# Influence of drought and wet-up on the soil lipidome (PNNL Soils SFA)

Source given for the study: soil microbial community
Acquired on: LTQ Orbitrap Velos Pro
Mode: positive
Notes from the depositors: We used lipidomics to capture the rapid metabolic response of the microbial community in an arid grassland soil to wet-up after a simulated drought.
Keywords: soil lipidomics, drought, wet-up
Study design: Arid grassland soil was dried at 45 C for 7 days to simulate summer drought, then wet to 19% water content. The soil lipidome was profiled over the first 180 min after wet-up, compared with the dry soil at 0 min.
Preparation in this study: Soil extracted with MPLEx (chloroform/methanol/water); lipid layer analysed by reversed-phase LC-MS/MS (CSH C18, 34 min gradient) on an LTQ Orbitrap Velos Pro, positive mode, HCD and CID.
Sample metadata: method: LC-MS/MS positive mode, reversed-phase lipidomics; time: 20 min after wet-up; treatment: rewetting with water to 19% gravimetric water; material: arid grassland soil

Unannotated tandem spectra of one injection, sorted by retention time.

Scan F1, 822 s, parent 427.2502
427.250|999  247.063|252  179.001|195  194.996|156  263.058|134  261.079|105  265.074|87  329.141|51  210.991|50  279.089|48  164.985|37  197.011|36  180.980|34  277.073|27  347.152|26  279.053|23  281.069|16  345.170|13  196.975|13  345.138|12  229.001|12  295.084|12  213.007|11  223.097|10  192.980|9  167.033|8

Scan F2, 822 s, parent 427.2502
329.062|999  261.006|990  246.992|878  178.921|621  409.323|339  263.007|167  345.059|153  194.907|143  343.159|135  276.988|134  279.069|130  347.066|109  165.001|97  371.164|94  223.042|71  410.957|63  265.072|58  381.373|38  192.917|35  408.672|34  391.443|33  181.003|28  303.133|27  287.225|23  399.402|20  271.199|19  301.213|17  383.451|17

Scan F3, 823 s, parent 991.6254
920.637|999  513.316|899  963.711|470  973.745|409  789.542|334  807.550|293  902.602|292  642.515|278  660.480|186  311.101|157  424.236|140  479.427|130  283.108|91  497.523|61  495.396|61  844.672|46  681.491|37  972.977|31  946.703|30  862.673|27  828.774|27  723.442|25  921.453|24  568.531|22  874.677|20  805.661|18  731.553|17  467.373|17

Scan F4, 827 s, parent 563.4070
495.354|999  545.484|228  427.300|127  439.296|123  371.219|86  341.199|82  544.602|48  465.270|29  493.405|28  507.287|28  527.460|27  305.105|20  373.211|19  409.221|17  477.355|17  495.989|16  285.271|16  425.402|15  359.158|15  517.545|15  503.383|13  479.355|13  423.365|12  534.514|12  535.521|12  429.232|11

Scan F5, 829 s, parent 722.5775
704.661|999  705.610|272  703.647|212  654.482|106  686.682|99  687.742|51  664.651|47  620.589|38  409.498|32  685.771|30  619.888|26  653.608|25  666.471|24  690.775|24  598.471|22  662.657|20  582.441|20  581.550|20  694.714|19  609.609|18  663.689|17  676.740|17  636.576|15  586.547|15  660.836|14  638.525|14  425.451|13  669.510|13

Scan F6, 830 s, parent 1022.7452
609.395|999  465.369|803  550.455|644  591.385|535  578.453|468  314.207|433  201.123|431  496.314|399  396.346|386  296.198|381  368.350|379  173.128|363  627.404|343  397.243|308  483.376|290  478.304|258  427.291|229  532.450|214  379.234|189  183.113|183  310.213|167  514.324|155  468.316|152  409.283|146  215.138|144  596.448|141  581.400|136  774.591|127

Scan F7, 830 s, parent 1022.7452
627.453|999  1004.790|378  609.424|328  558.430|51  891.783|47  645.444|37  873.684|33  591.387|25  986.865|24  691.625|21  909.741|18  709.695|17  810.645|15  990.966|14  514.331|12  1005.736|12  792.695|11  610.183|11  978.993|11

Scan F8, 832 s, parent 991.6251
920.615|999  513.278|863  973.731|515  963.701|511  789.502|325  642.509|275  902.541|261  807.594|253  660.450|195  424.193|160  311.061|136  479.384|126  283.082|77  972.977|72  497.399|64  495.182|58  844.634|42  582.351|41  681.460|37  806.977|37  946.594|35  974.606|35  862.753|33  723.405|32  955.778|31  669.260|29  828.558|29  921.488|27

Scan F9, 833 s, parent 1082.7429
661.452|999  643.484|470  1064.873|366  1024.835|280  625.522|69  592.387|57  629.511|54  628.479|46  917.839|36  1023.762|31  662.181|30  659.523|29  647.504|27  644.094|26  679.513|25  899.836|25  641.522|23  1038.944|18  627.558|17  1006.986|17  1046.855|13  818.744|13  1050.843|12  1065.805|12  882.872|11  1025.479|10  951.913|10  478.324|10

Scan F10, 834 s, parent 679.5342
421.378|999  449.373|816  136.061|246  185.164|196  231.170|178  213.159|97  336.290|55  435.394|54  467.384|49  354.300|47  463.390|47  132.102|41  95.085|35  661.615|33  637.548|32  661.475|26  466.397|26  563.517|26  121.100|26  149.132|24  137.065|23  155.118|23  520.448|21  109.101|20  577.530|20  282.281|18  186.148|17  227.174|16

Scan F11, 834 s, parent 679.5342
566.435|999  661.618|311  580.486|188  548.410|186  231.095|152  449.351|135  344.227|132  660.743|117  662.629|45  213.058|36  651.750|31  643.545|29  562.602|27  467.301|24  421.423|19  538.457|19  619.591|18  621.320|18  623.251|18  594.525|17  637.651|16  579.679|16  567.383|15  611.402|13  185.108|13  605.622|13  651.104|12  463.480|12

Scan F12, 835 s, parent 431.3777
413.379|999  395.358|513  412.401|317  394.388|132  431.380|91  385.434|52  393.342|50  411.353|39  176.043|33  175.035|32  315.268|32  296.288|31  273.220|31  314.313|31  255.121|31  371.338|30  254.228|27  333.248|26  297.270|24  258.209|23  304.244|23  177.100|22  248.182|22  216.151|22  272.317|22  217.162|20  189.166|20  311.261|20

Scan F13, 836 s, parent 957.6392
886.692|999  479.368|759  929.768|438  939.792|382  755.573|316  773.563|264  868.687|224  642.591|193  660.583|126  390.250|102  277.151|78  844.640|64  497.528|49  249.198|46  461.312|34  681.567|31  912.846|27  887.299|26  828.735|25  478.516|24  940.771|23  938.860|23  568.535|20  794.718|19  659.954|18  203.153|17  840.782|16  921.827|15

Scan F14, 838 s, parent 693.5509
580.460|999  562.541|127  245.159|119  449.407|77  358.249|76  665.538|41  675.596|37  552.489|27  581.084|27  227.120|26  467.398|22  199.127|11

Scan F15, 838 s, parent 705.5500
592.533|999  687.617|317  606.538|264  574.453|168  475.404|123  231.107|106  686.737|104  344.207|97  591.901|88  677.697|48  669.626|48  588.495|39  493.440|28  605.845|23  213.081|22  637.517|21  245.125|20  564.608|19  659.644|17  647.593|17  688.604|16  461.373|16  227.127|15  358.318|14  447.485|13  645.585|13  668.696|12  673.511|12

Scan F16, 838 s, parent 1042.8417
1042.856|999  1024.910|409  1006.883|63  1025.801|55  1010.808|47  974.748|41  999.438|40  983.334|31  1034.202|29  960.658|25  955.355|22  786.602|22  660.708|22  996.897|20  762.133|18  998.382|18  764.979|17  638.400|16  944.520|16  1012.450|15  984.789|15  395.332|15  888.752|15  729.701|15  949.788|14  627.535|14  841.019|14  621.576|14

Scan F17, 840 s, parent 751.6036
474.377|999  184.073|657  475.382|371  512.356|360  449.375|311  245.186|286  513.361|210  733.503|200  421.378|191  199.181|185  456.369|162  553.627|137  148.060|121  733.670|115  196.097|109  152.805|107  367.173|102  295.159|102  340.981|101  242.070|99  282.703|98  244.165|96  248.773|96  90.116|95  160.989|93  163.870|93  246.298|93  251.261|91

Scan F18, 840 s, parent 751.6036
693.543|999  733.596|980  732.705|202  474.382|160  706.640|153  715.634|136  512.354|120  456.398|78  705.532|72  494.444|70  734.587|70  475.373|68  495.337|63  513.350|62  691.800|47  718.698|42  683.574|41  719.684|39  562.531|39  695.529|35  716.663|33  609.514|28  627.573|26  411.412|26  723.770|25  689.732|24  245.183|24  457.405|24

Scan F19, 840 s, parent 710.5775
692.644|999  693.512|146  674.594|110  691.857|86  516.590|82  530.486|55  675.533|46  548.582|37  678.428|22  652.611|21  655.464|20  513.478|18  534.587|17  656.622|17  664.581|17  654.474|15  538.515|13  518.524|13  665.554|12  596.528|11  642.528|11  647.737|10

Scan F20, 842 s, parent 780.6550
762.693|999  693.561|895  744.611|111  409.412|92  722.574|87  763.670|76  351.236|57  748.569|36  734.810|35  752.691|34  245.088|34  720.940|29  745.602|29  410.423|26  694.470|26  352.305|25  580.500|24  712.681|21  704.718|21  496.234|19  184.069|18  726.691|18  634.656|17  761.146|17  358.326|16  724.453|16  542.602|16  562.670|15

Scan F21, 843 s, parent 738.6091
449.373|999  245.186|968  421.378|493  199.180|309  227.175|212  534.462|178  467.384|165  200.164|140  466.400|138  132.102|133  427.290|70  580.467|64  336.289|56  184.073|54  665.555|42  403.367|38  562.460|34  552.475|21  313.249|21  399.296|20  314.208|19  358.270|17  354.300|17  296.196|16  267.244|10  693.556|10

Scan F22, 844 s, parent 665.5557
466.446|999  647.602|521  534.513|360  401.342|156  552.473|120  384.337|106  580.530|99  609.447|98  200.123|97  449.397|82  648.597|70  629.506|62  313.260|54  646.716|53  597.494|46  463.377|32  605.575|30  295.180|26  607.484|25  421.445|23  608.522|22  621.560|21  267.321|21  619.555|19  637.600|18  563.349|18  467.371|17  581.479|17

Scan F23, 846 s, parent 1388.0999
1370.048|999  694.779|520  695.725|395  693.680|387  1351.999|363  581.679|155  1319.847|137  1356.158|136  449.464|133  1315.860|111  1361.061|109  450.415|108  1337.976|92  1288.818|82  1370.980|78  1353.123|76  1187.722|72  1128.080|71  1163.889|68  1211.866|64  982.910|61  1359.886|59  1187.016|57  1249.979|54  1008.635|53  786.365|51  993.969|49  536.572|49

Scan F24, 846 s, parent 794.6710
776.682|999  693.625|166  758.674|115  748.682|83  777.598|75  762.600|72  734.595|67  736.769|43  766.657|39  726.643|34  750.742|25  759.677|24  695.722|22  670.571|20  738.612|20  694.626|20  702.583|18  676.634|16  732.803|16  184.132|16  632.779|15  731.722|15  722.704|14  423.519|14  542.547|14  646.583|14  778.497|13  486.313|13

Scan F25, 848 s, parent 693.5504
580.521|999  562.441|159  245.146|151  579.832|102  358.282|98  449.412|86  665.629|40  675.595|37  227.116|27  467.445|22  594.623|18  552.624|17  199.137|15  421.429|11

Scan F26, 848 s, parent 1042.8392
1042.853|999  1024.855|511  1025.915|115  998.753|94  1006.870|69  1010.647|51  1014.796|37  988.991|36  1011.762|33  966.757|30  1023.892|30  984.824|24  632.477|23  766.733|22  764.221|22  1033.981|21  762.721|21  910.936|21  999.787|20  738.937|19  974.058|19  625.459|19  906.510|19  600.415|18  941.000|17  583.314|17  904.540|17  858.817|17

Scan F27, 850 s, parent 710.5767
692.670|999  693.713|132  674.647|97  516.517|74  675.760|40  691.712|39  665.725|24  530.576|21  666.713|18  673.982|17  648.624|17  646.596|17  652.620|16  578.661|15  638.629|15  656.773|14  427.118|13  535.601|12  650.814|12  534.590|12  654.437|12  634.523|12  642.477|12  517.250|12  369.209|11  438.514|11  695.526|10  544.205|10

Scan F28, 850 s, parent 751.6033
693.576|999  733.756|845  732.987|208  715.596|125  734.994|70  706.640|67  719.702|57  589.427|55  691.773|53  451.483|51  707.629|51  627.629|48  687.769|42  245.150|41  423.455|39  498.386|38  367.426|38  683.553|36  649.778|36  615.474|36  411.393|34  694.229|34  677.698|33  716.761|33  695.635|30  665.766|29  495.755|29  593.626|28

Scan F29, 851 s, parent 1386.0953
693.562|999  1368.042|668  580.543|474  1183.714|139  1368.851|130  1174.054|129  1120.126|122  774.907|113  579.835|103  896.621|103  951.829|99  1319.058|97  1350.057|87  694.783|80  1254.973|80  961.304|78  1279.879|75  851.900|74  913.803|71  1115.256|70  661.512|70  1223.806|65  832.212|60  825.616|57  695.611|57  1257.849|56  449.441|56  716.410|55

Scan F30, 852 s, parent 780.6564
762.647|999  693.599|847  780.659|580  744.711|104  763.486|102  722.683|74  748.720|63  245.172|59  409.435|54  720.727|34  358.330|31  580.541|29  516.561|26  500.652|23  712.779|23  745.535|21  482.394|20  352.318|19  498.068|19  496.403|19  726.691|18  736.632|16  734.700|16  724.791|16  654.471|15  562.587|15  639.643|15  650.015|15

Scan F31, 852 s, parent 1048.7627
627.442|999  609.465|392  1030.820|354  917.787|63  558.424|62  591.407|36  899.759|32  645.484|26  1012.959|23  1005.007|23  1031.603|20  990.735|17  478.373|16  496.351|15  935.827|15  1020.915|14  910.524|14  735.732|12  717.655|12  836.678|12  1016.875|11  912.662|11

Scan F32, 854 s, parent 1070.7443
661.426|999  643.407|448  1052.844|443  675.442|397  657.443|139  905.793|65  592.423|61  887.737|48  625.440|45  1053.930|42  792.870|25  1034.844|24  1042.819|24  957.904|24  679.535|23  639.461|22  1027.922|19  1026.897|19  958.852|16  647.530|14  606.453|14  691.714|13  923.751|12  644.027|11  693.542|11  649.558|11  580.507|10

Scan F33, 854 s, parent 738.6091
245.186|999  449.373|717  421.378|528  199.180|359  227.175|213  132.102|150  466.399|149  380.316|134  200.164|114  184.073|105  467.384|103  534.462|72  719.634|61  231.170|60  336.288|57  463.389|49  427.291|46  403.367|43  435.393|42  381.318|39  562.457|35  439.390|32  720.650|32  314.206|28  580.470|28  399.294|28  296.197|26  499.379|25

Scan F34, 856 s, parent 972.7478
954.885|999  953.892|234  955.821|185

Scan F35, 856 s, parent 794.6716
776.632|999  748.702|116  758.612|101  736.430|81  777.628|67  693.658|62  762.598|56  759.682|37  734.568|30  726.471|26  750.754|25  766.605|24  730.685|23  740.630|21  749.723|20  692.635|18  738.440|17  318.358|16  710.631|16  650.605|15  718.656|15  731.701|15  516.341|14  670.498|13  724.997|13  719.673|12  694.690|12  464.296|12

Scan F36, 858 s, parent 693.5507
580.454|999  245.150|138  562.520|134  449.356|83  358.260|82  675.660|55  665.684|28  227.215|25  552.412|23  467.337|21  594.479|21  199.153|16

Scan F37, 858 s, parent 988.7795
698.665|999  699.644|395  970.932|123  970.014|40

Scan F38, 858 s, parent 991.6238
513.365|999  920.674|832  963.759|667  973.811|562  807.543|330  789.605|311  642.512|309  902.717|275  660.456|225  972.893|199  424.224|194  311.094|158  479.437|139  283.098|104  700.649|102  699.658|86  497.424|82  495.322|75  507.388|74  512.708|52  788.936|51  752.659|49  946.772|48  681.661|47  862.741|45  571.425|45  902.024|44  844.781|39

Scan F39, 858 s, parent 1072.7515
662.491|999  663.493|808  1054.864|778  644.492|435  661.525|419  645.481|357  643.489|235  676.591|76  626.546|69  593.518|61  1036.820|47  677.626|46  627.477|44  594.503|43  907.816|43  1040.908|37  675.501|34  1004.806|33  659.596|31  649.518|31  592.370|27  625.610|23  889.780|23  1028.887|22  1044.903|21  680.611|21  657.493|19  693.642|19

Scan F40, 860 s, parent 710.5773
692.692|999  691.949|151  693.568|83  674.669|80  516.524|44  675.578|24  652.625|19  656.715|17  678.611|13  673.769|11  534.629|11  598.594|11  666.658|10

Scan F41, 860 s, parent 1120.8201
1102.932|999

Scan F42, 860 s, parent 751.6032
733.654|999  732.645|174  693.732|142  715.674|131  734.473|81  706.670|68  683.568|54  705.690|39  716.612|38  707.630|38  691.662|33  692.774|33  719.675|30  589.643|28  513.508|27  437.473|25  439.451|23  625.526|23  695.645|22  409.239|21  665.491|20  411.483|19  467.460|18  709.641|18  675.739|18  474.488|18  723.723|17  697.670|17

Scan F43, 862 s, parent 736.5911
690.472|999  380.315|978  439.389|273  381.318|221  116.070|152  689.468|87  634.408|84  717.545|76  184.072|75  440.393|74  474.375|61  498.376|53  718.530|50  718.627|44  164.093|43  398.325|38  663.448|36  282.282|30  206.166|29  135.117|29  109.101|28  121.101|27  207.170|27  475.378|26  133.101|26  265.254|23  123.117|21  648.422|21

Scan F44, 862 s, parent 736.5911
718.655|999  690.629|482  717.665|370  380.365|329  719.599|266  689.606|184  381.349|126  700.726|109  439.457|107  680.519|70  701.594|59  676.617|59  440.428|56  498.469|44  677.702|40  691.594|37  480.488|34  595.573|31  704.799|28  699.716|27  663.595|27  581.328|27  678.592|26  425.480|25  679.631|24  577.628|24  720.359|24  667.777|24

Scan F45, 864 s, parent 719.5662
606.498|999  245.169|139  588.493|134  475.480|94  358.303|87  701.659|87  691.557|30  227.164|29  493.471|29  578.540|26  607.242|22  700.753|19  199.135|15

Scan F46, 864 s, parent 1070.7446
1070.737|999  479.382|285  564.472|258  643.380|217  625.367|175  382.367|138  592.466|131  296.195|116  201.123|99  530.297|86  546.459|86  957.657|85  383.227|83  215.139|81  410.363|81  544.310|73  526.300|70  279.168|69  314.208|69  661.403|69  187.144|67  183.111|62  443.265|59  615.384|59  300.187|58  330.176|56  1052.742|56  197.128|52

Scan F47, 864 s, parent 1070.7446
661.436|999  643.494|508  1052.782|312  647.461|69  675.535|57  592.514|53  887.799|45  679.511|43  625.547|41  905.751|40  629.467|23  657.420|19  1042.835|19  427.299|16  792.625|16  1053.820|15  810.761|15  1024.940|14  957.817|12  691.676|11

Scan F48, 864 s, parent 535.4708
467.309|999  517.484|436  237.200|154  399.329|133  411.256|110  341.224|94  299.210|91  343.200|89  465.362|66  499.501|58  516.532|55  461.400|54  293.201|44  219.157|43  479.423|37  285.278|36  135.095|32  277.146|30  137.098|29  409.359|27  123.077|27  518.502|26  397.268|25  149.106|24  345.319|22  331.298|22  121.083|21  279.266|21

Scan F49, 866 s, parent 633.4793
615.601|999  565.463|335  614.796|210  349.311|177  331.200|108  509.321|104  597.592|93  497.371|77  425.378|63  616.578|51  591.694|47  547.413|45  577.561|43  405.219|41  429.306|40  493.388|37  563.494|32  423.416|32  573.648|32  587.549|31  601.607|31  549.338|30

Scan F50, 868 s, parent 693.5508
580.483|999  562.474|201  245.118|170  358.232|138  449.396|109  675.632|106  227.133|34  231.125|30  674.601|26  463.483|25  467.453|23  344.345|22  665.668|20  552.519|15  421.387|15  594.548|14  199.137|11

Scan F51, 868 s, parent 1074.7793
654.668|999  942.844|229  1056.843|133  622.634|130  1038.864|112  750.682|112  786.702|100  1042.808|61  768.704|45  928.788|42  718.752|29  770.719|28  970.799|27  984.837|26  732.744|23  754.654|17  1006.881|15  910.778|13  696.734|12  930.785|12
